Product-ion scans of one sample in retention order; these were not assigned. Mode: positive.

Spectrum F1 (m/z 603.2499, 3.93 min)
(160.9905) 4 / (207.0457) 5 / (215.0150) 4 / (233.0825) 10 / (261.1136) 19 / (263.9696) 3 / (287.0116) 3 / (289.1107) 5 / (291.1952) 3 / (295.0302) 3 / (303.0448) 3 / (336.8731) 2 / (337.0635) 4 / (337.0963) 14 / (337.1285) 8 / (338.1034) 8 / (339.9040) 3 / (357.2311) 4 / (365.0707) 10 / (365.1337) 100 / (366.1125) 11 / (366.1416) 24 / (367.1417) 4 / (377.8903) 6 / (380.2412) 4 / (395.2404) 4 / (395.2901) 4 / (398.1045) 3 / (408.0647) 7 / (409.0483) 13 / (512.0759) 3 / (564.1757) 3 / (586.4014) 5 / (597.5041) 3 / (600.1465) 4 / (601.1304) 6

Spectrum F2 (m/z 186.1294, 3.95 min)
(89.0474) 12 / (93.0427) 7 / (105.0339) 23 / (105.9349) 6 / (127.0913) 11 / (139.1126) 10 / (144.1199) 11 / (145.0229) 3 / (145.0978) 35 / (146.9667) 3 / (151.1541) 6 / (163.1135) 100 / (164.0974) 12 / (169.0222) 6 / (169.0842) 15 / (181.1004) 9 / (181.1286) 45 / (182.1306) 10 / (183.1151) 8 / (183.9355) 5

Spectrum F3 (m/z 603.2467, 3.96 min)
(191.9357) 6 / (233.0741) 6 / (259.0761) 6 / (259.1038) 5 / (261.0123) 7 / (261.0822) 21 / (261.1032) 39 / (262.0913) 4 / (262.1303) 6 / (264.0827) 4 / (267.1477) 7 / (286.0982) 9 / (289.0157) 5 / (289.1116) 7 / (289.1339) 4 / (321.1938) 5 / (332.0505) 5 / (337.0366) 7 / (337.0841) 13 / (338.1051) 4 / (343.1120) 6 / (363.1627) 4 / (365.0664) 5 / (365.1364) 100 / (365.2658) 5 / (366.1309) 19 / (394.9306) 5 / (408.0780) 4 / (409.0303) 7 / (409.0723) 4 / (411.0589) 5 / (411.9059) 4 / (437.2426) 5 / (452.9875) 4 / (466.1870) 3 / (533.0294) 4

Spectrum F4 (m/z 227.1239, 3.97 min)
(99.9870) 8 / (105.0189) 11 / (105.0312) 8 / (109.0937) 7 / (127.1134) 9 / (149.0564) 27 / (153.0882) 10 / (163.1224) 5 / (163.9255) 5 / (181.0116) 5 / (182.9772) 5 / (185.0801) 5 / (185.0976) 9 / (203.0961) 9 / (211.0276) 7 / (211.0953) 30 / (227.1271) 100

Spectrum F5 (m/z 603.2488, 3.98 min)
(142.0947) 7 / (196.9536) 6 / (220.9346) 6 / (233.0662) 9 / (255.9427) 6 / (261.0988) 24 / (262.0682) 8 / (262.1054) 8 / (262.1327) 9 / (263.0341) 5 / (267.0394) 14 / (291.1169) 6 / (291.1669) 6 / (311.1679) 7 / (315.0800) 7 / (327.2440) 5 / (337.0962) 26 / (338.1060) 12 / (339.2005) 4 / (339.2256) 6 / (363.6711) 4 / (365.0531) 7 / (365.0814) 14 / (365.1342) 100 / (366.1378) 22 / (367.1034) 10 / (389.0987) 7 / (391.1375) 6 / (391.1813) 4 / (407.0544) 26 / (409.0547) 12 / (411.0569) 10 / (543.3459) 7 / (569.2165) 3 / (571.1465) 5 / (586.3606) 5

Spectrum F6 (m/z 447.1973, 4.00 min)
(133.0756) 3 / (138.9970) 4 / (209.0795) 3 / (211.0699) 4 / (229.0662) 3 / (232.1537) 5 / (233.0127) 6 / (233.0774) 100 / (234.0236) 4 / (234.0826) 25 / (235.0795) 2 / (235.0998) 3 / (236.0852) 3 / (237.1120) 7 / (237.7773) 1 / (238.1239) 2 / (259.0366) 4 / (260.0385) 2 / (387.0350) 3 / (405.3119) 3 / (445.1718) 4 / (445.2134) 12 / (445.3288) 1

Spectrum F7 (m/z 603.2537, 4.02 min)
(105.0356) 9 / (160.9809) 6 / (167.1803) 11 / (228.0618) 8 / (233.0729) 6 / (234.0866) 9 / (243.0807) 9 / (256.9649) 7 / (261.0262) 6 / (261.0503) 5 / (261.1076) 64 / (275.0626) 8 / (279.1101) 6 / (283.0186) 8 / (287.2341) 6 / (293.0710) 9 / (315.1092) 7 / (321.2064) 6 / (337.0745) 8 / (337.1097) 14 / (339.1163) 6 / (339.2130) 11 / (347.0290) 6 / (351.0962) 5 / (357.2247) 5 / (365.0507) 9 / (365.1261) 100 / (366.0477) 6 / (366.1279) 41 / (390.0277) 7 / (391.0421) 6 / (409.0328) 9 / (409.0579) 6 / (412.0685) 7 / (525.1799) 6 / (579.4974) 5

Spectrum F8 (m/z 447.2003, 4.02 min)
(215.1371) 9 / (223.0890) 15 / (225.1009) 22 / (233.0752) 100 / (234.0240) 8 / (234.0851) 56 / (243.0585) 9 / (302.9944) 7 / (311.2010) 19 / (315.0869) 7 / (315.1147) 12 / (317.1876) 7 / (333.0575) 13 / (333.1263) 13 / (344.1576) 11 / (369.0467) 11 / (389.1504) 8 / (406.2253) 13 / (413.1513) 10 / (445.2252) 14

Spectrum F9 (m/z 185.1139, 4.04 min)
(163.0273) 10 / (163.1156) 23 / (181.0380) 11 / (185.1116) 100

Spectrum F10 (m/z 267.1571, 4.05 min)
(175.0370) 13 / (183.0919) 13 / (193.0858) 14 / (205.1931) 14 / (209.0799) 10 / (215.0269) 14 / (239.1535) 13 / (249.1398) 12 / (265.1437) 13 / (267.1551) 100

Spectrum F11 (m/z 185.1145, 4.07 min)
(105.0359) 7 / (138.0983) 5 / (145.0180) 11 / (160.9687) 5 / (167.0345) 7 / (185.1139) 100

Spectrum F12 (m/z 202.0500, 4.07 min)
(132.0973) 76 / (134.9625) 95 / (173.1289) 60 / (184.0555) 100

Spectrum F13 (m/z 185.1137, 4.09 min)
(122.1029) 10 / (153.8375) 2 / (159.9701) 8 / (163.1093) 9 / (167.1116) 12 / (170.0594) 8 / (185.1111) 100

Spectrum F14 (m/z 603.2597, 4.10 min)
(175.1106) 2 / (183.0293) 2 / (228.9138) 3 / (261.0154) 3 / (261.1060) 24 / (262.0815) 4 / (262.1157) 4 / (263.1124) 3 / (265.0156) 3 / (267.0430) 4 / (285.0038) 3 / (291.0162) 3 / (291.1568) 3 / (292.0446) 2 / (292.0934) 2 / (319.1782) 3 / (337.1001) 9 / (348.9957) 3 / (365.0221) 5 / (365.1365) 100 / (366.1134) 18 / (366.1427) 32 / (367.1349) 4 / (368.1473) 2 / (368.9364) 1 / (371.0588) 2 / (385.2524) 2 / (395.0641) 3 / (407.0403) 2 / (408.0051) 2 / (409.0488) 6 / (445.2412) 2 / (446.9847) 3 / (499.1378) 2 / (563.4145) 2 / (564.1628) 2

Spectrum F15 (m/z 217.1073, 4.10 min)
(101.0540) 17 / (105.0386) 100 / (117.9744) 18 / (139.0635) 16 / (147.9801) 13 / (158.9103) 16 / (161.9819) 7 / (183.1044) 14 / (186.9804) 11 / (197.0025) 28 / (204.0417) 21 / (215.0084) 12 / (215.0335) 21

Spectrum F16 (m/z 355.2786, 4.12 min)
(105.0301) 71 / (135.1164) 89 / (163.1447) 100 / (181.0281) 91 / (193.8567) 68 / (208.8448) 94 / (222.0499) 85 / (267.0741) 63 / (274.1904) 54 / (283.0681) 54 / (337.1988) 74 / (352.9838) 57

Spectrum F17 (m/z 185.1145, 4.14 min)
(81.0714) 9 / (101.9475) 10 / (135.0936) 13 / (163.1126) 22 / (167.1086) 13 / (181.0731) 12 / (185.1131) 100

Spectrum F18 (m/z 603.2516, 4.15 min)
(208.7778) 4 / (233.0408) 4 / (243.0798) 3 / (247.0836) 4 / (259.0920) 3 / (261.0908) 12 / (261.1140) 12 / (262.1013) 8 / (265.1241) 5 / (285.0700) 3 / (291.1138) 2 / (293.1429) 5 / (337.0698) 6 / (337.0994) 9 / (338.1085) 10 / (339.2227) 2 / (339.9944) 1 / (352.8318) 4 / (365.0768) 4 / (365.1341) 100 / (366.1190) 8 / (366.1599) 12 / (380.8644) 4 / (393.0095) 4 / (395.0597) 3 / (395.8459) 1 / (403.9359) 1 / (406.9519) 3 / (409.0379) 4 / (435.0902) 3 / (449.1562) 4 / (472.0389) 2 / (494.1081) 2 / (536.1202) 1

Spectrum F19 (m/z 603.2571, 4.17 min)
(163.0706) 5 / (185.0475) 6 / (219.0854) 4 / (233.0854) 4 / (261.0769) 6 / (261.1048) 19 / (261.7948) 1 / (262.1104) 6 / (273.1403) 3 / (291.1452) 4 / (291.1642) 4 / (293.1254) 3 / (337.1005) 7 / (338.0681) 6 / (339.3336) 1 / (342.2175) 5 / (365.0001) 8 / (365.0267) 7 / (365.0672) 7 / (365.1332) 100 / (366.0330) 3 / (366.0758) 7 / (366.1387) 17 / (371.0318) 4 / (379.0100) 1 / (389.0945) 4 / (395.0730) 4 / (409.0197) 6 / (409.0739) 13 / (413.0641) 3 / (430.9940) 2 / (483.1008) 3 / (565.9621) 3 / (584.0795) 2

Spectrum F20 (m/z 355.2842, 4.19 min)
(163.0792) 21 / (214.9091) 12 / (222.0568) 9 / (234.0697) 10 / (297.0443) 9 / (325.2042) 8 / (353.1489) 13 / (353.2230) 12 / (355.2827) 100

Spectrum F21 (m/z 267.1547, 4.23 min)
(105.0340) 21 / (215.0234) 14 / (231.1126) 8 / (249.1391) 14 / (249.1961) 11 / (265.2365) 13 / (267.1530) 100

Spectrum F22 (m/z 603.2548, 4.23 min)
(200.0067) 5 / (233.0773) 4 / (243.0919) 5 / (256.9127) 5 / (261.0056) 3 / (261.0453) 11 / (261.1054) 19 / (291.1197) 5 / (302.9776) 4 / (316.1171) 7 / (326.2154) 4 / (337.0888) 15 / (337.1513) 7 / (338.2028) 7 / (354.9873) 5 / (357.2285) 6 / (365.1385) 100 / (366.0825) 8 / (366.1385) 34 / (369.3760) 2 / (380.2446) 3 / (394.1220) 8 / (395.0463) 11 / (405.0040) 5 / (409.0360) 3 / (409.0529) 5 / (410.0583) 5 / (474.1854) 2 / (487.0570) 5 / (505.1866) 6 / (562.0086) 5 / (563.1254) 8 / (564.1558) 4 / (565.1252) 5 / (567.2347) 5

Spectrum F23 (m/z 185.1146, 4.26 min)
(136.0884) 5 / (143.9949) 2 / (160.9752) 6 / (161.0869) 8 / (162.0074) 5 / (163.0919) 6 / (185.1152) 100

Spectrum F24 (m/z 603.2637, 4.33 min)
(197.0125) 6 / (227.1209) 9 / (233.0465) 5 / (261.0627) 7 / (261.1103) 32 / (262.1143) 15 / (289.9505) 5 / (291.1016) 6 / (317.1906) 7 / (327.0434) 7 / (337.0947) 15 / (337.1209) 21 / (337.2108) 5 / (338.1013) 5 / (339.2159) 7 / (342.9801) 8 / (348.9865) 7 / (357.1574) 5 / (357.2363) 5 / (365.1365) 100 / (365.8037) 4 / (366.0557) 12 / (366.0810) 7 / (366.1381) 46 / (367.1317) 7 / (389.0099) 8 / (391.0322) 6 / (395.0722) 11 / (400.0809) 8 / (407.0451) 7 / (408.0668) 8 / (409.0079) 7 / (409.0355) 10 / (433.9333) 6 / (507.2531) 6 / (566.9378) 3

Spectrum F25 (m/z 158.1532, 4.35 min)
(95.0874) 8 / (102.0848) 6 / (111.0813) 10 / (119.0870) 6 / (139.1230) 6 / (141.0945) 6 / (158.1567) 100

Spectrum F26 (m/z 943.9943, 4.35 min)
(159.0676) 7 / (176.1215) 10 / (218.8679) 9 / (299.1364) 4 / (316.7798) 8 / (360.9142) 8 / (370.2057) 6 / (380.2085) 12 / (381.0947) 9 / (416.9542) 7 / (421.0070) 4 / (570.2350) 6 / (633.2444) 7 / (645.2653) 6 / (679.0803) 6 / (680.1389) 6 / (883.0151) 11 / (943.9853) 100

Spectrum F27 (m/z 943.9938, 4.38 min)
(189.0822) 21 / (233.0834) 56 / (335.2029) 34 / (337.1113) 72 / (339.1122) 60 / (356.1772) 35 / (365.1125) 51 / (365.1518) 100 / (429.9532) 26 / (489.9023) 40 / (494.9801) 38 / (569.0059) 52 / (578.9128) 28 / (596.0619) 45 / (609.2997) 15 / (615.3591) 39 / (620.1846) 37 / (626.1552) 12 / (628.2460) 37 / (632.0367) 38 / (678.9572) 39 / (687.1337) 40 / (723.1857) 23 / (794.7352) 39 / (800.5663) 27 / (860.1454) 28 / (922.0282) 53 / (934.6783) 15

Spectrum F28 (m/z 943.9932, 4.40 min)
(143.0747) 4 / (223.1278) 9 / (233.0885) 6 / (332.9683) 6 / (337.0808) 5 / (365.1528) 7 / (410.0475) 9 / (449.2441) 3 / (545.9628) 4 / (570.5442) 2 / (583.1621) 4 / (595.9689) 4 / (599.0413) 4 / (645.3480) 5 / (658.9855) 10 / (662.0882) 5 / (663.2509) 7 / (664.3744) 2 / (680.1952) 4 / (734.1686) 4 / (761.2209) 4 / (840.2139) 4 / (915.0099) 3 / (922.2968) 3 / (929.8103) 6 / (943.9923) 100

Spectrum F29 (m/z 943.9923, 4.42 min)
(196.0978) 7 / (206.1259) 9 / (235.1633) 17 / (298.1765) 14 / (337.1151) 15 / (365.1300) 18 / (388.9808) 11 / (405.1287) 13 / (503.3019) 18 / (584.7757) 8 / (593.2564) 11 / (598.0432) 6 / (621.8669) 17 / (626.9911) 7 / (629.0903) 12 / (629.2475) 11 / (635.3136) 8 / (654.0023) 12 / (659.9753) 9 / (663.3749) 7 / (665.2241) 8 / (677.9961) 9 / (762.4141) 6 / (824.8143) 6 / (874.6447) 9 / (901.8376) 7 / (905.8865) 5 / (906.2078) 9 / (933.1042) 5 / (941.8920) 10 / (943.9957) 100

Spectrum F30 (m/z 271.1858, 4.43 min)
(159.0225) 7 / (199.1521) 6 / (201.0790) 7 / (217.0969) 1 / (221.0689) 8 / (235.2061) 3 / (261.1204) 5 / (263.0758) 6 / (271.1845) 100

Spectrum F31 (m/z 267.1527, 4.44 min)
(95.0885) 89 / (99.1091) 100 / (165.0842) 50 / (181.1259) 93 / (209.0547) 48 / (246.0852) 20 / (262.1053) 79

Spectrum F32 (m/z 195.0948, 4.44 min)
(107.0756) 19 / (108.0924) 21 / (195.0945) 100

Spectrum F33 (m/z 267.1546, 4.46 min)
(177.1223) 13 / (178.9937) 13 / (211.0236) 13 / (223.0361) 15 / (230.1618) 14 / (239.1018) 16 / (243.0200) 17 / (248.0040) 19 / (267.1516) 100

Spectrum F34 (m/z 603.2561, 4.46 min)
(90.0478) 4 / (98.9908) 4 / (215.0222) 3 / (225.1016) 6 / (233.0453) 5 / (261.1122) 42 / (262.0993) 4 / (262.1211) 3 / (267.0563) 4 / (283.1369) 5 / (295.0773) 4 / (321.0316) 5 / (331.0001) 4 / (331.2160) 3 / (337.0509) 10 / (337.0993) 17 / (339.2287) 3 / (349.2187) 3 / (359.9101) 4 / (365.1381) 100 / (365.1939) 4 / (366.1111) 9 / (366.1449) 20 / (389.0849) 3 / (390.1516) 5 / (395.0666) 5 / (409.0664) 12 / (410.0545) 3 / (431.9598) 3 / (432.0642) 3 / (437.0963) 5 / (460.6988) 4 / (475.0974) 4 / (565.9525) 5 / (586.0359) 5 / (601.2637) 3

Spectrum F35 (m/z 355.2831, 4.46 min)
(144.0041) 100 / (222.0516) 71 / (227.0492) 38 / (263.0677) 43 / (268.0338) 75 / (314.0750) 27 / (353.0743) 31 / (353.1054) 26 / (353.2723) 36

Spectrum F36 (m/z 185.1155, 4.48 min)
(139.9970) 5 / (163.0278) 6 / (163.1126) 9 / (167.1064) 6 / (170.0567) 6 / (179.0076) 11 / (181.0178) 4 / (181.1301) 3 / (185.1139) 100

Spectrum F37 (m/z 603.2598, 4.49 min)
(215.0195) 5 / (220.0576) 5 / (233.0587) 4 / (233.0798) 6 / (236.9774) 6 / (243.0788) 4 / (255.0694) 5 / (261.1092) 17 / (265.1445) 10 / (267.0539) 5 / (285.0433) 5 / (288.0058) 8 / (289.1053) 4 / (337.0850) 4 / (337.1118) 13 / (338.1075) 5 / (339.2134) 7 / (357.2403) 6 / (364.7809) 3 / (365.1329) 100 / (366.1191) 15 / (367.1463) 7 / (367.2090) 6 / (381.8790) 6 / (391.0287) 6 / (391.1252) 5 / (393.3030) 4 / (395.0732) 6 / (402.7616) 5 / (407.9873) 4 / (409.0031) 3 / (409.0816) 8 / (412.0353) 5 / (430.9661) 4 / (491.9279) 4 / (601.1816) 3

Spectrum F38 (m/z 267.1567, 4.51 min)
(149.0860) 11 / (177.1642) 14 / (185.1138) 6 / (239.1496) 3 / (239.9959) 20 / (243.0228) 15 / (263.0801) 11 / (265.2486) 21 / (267.1543) 100

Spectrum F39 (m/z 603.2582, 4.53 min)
(141.0149) 9 / (199.0667) 10 / (215.0237) 6 / (249.0081) 7 / (261.0556) 7 / (261.0976) 25 / (262.1115) 8 / (274.1472) 10 / (285.0587) 8 / (288.1762) 8 / (302.8069) 7 / (307.0407) 7 / (309.0127) 7 / (330.0549) 8 / (334.0222) 5 / (337.0733) 7 / (337.1154) 12 / (365.1345) 100 / (365.4453) 7 / (366.1299) 43 / (367.1445) 7 / (369.1140) 6 / (389.0181) 6 / (390.9996) 6 / (392.2681) 6 / (395.0295) 6 / (395.0587) 9 / (396.0645) 11 / (409.0434) 10 / (411.0419) 8 / (417.1344) 9 / (418.0667) 9 / (431.0628) 6 / (459.9821) 11 / (570.1868) 8 / (585.5302) 6

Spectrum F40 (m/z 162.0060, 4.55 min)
(91.0436) 20 / (93.1615) 9 / (105.0322) 100 / (107.0714) 46

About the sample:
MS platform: maXis
Method: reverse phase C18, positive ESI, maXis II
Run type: blank
Data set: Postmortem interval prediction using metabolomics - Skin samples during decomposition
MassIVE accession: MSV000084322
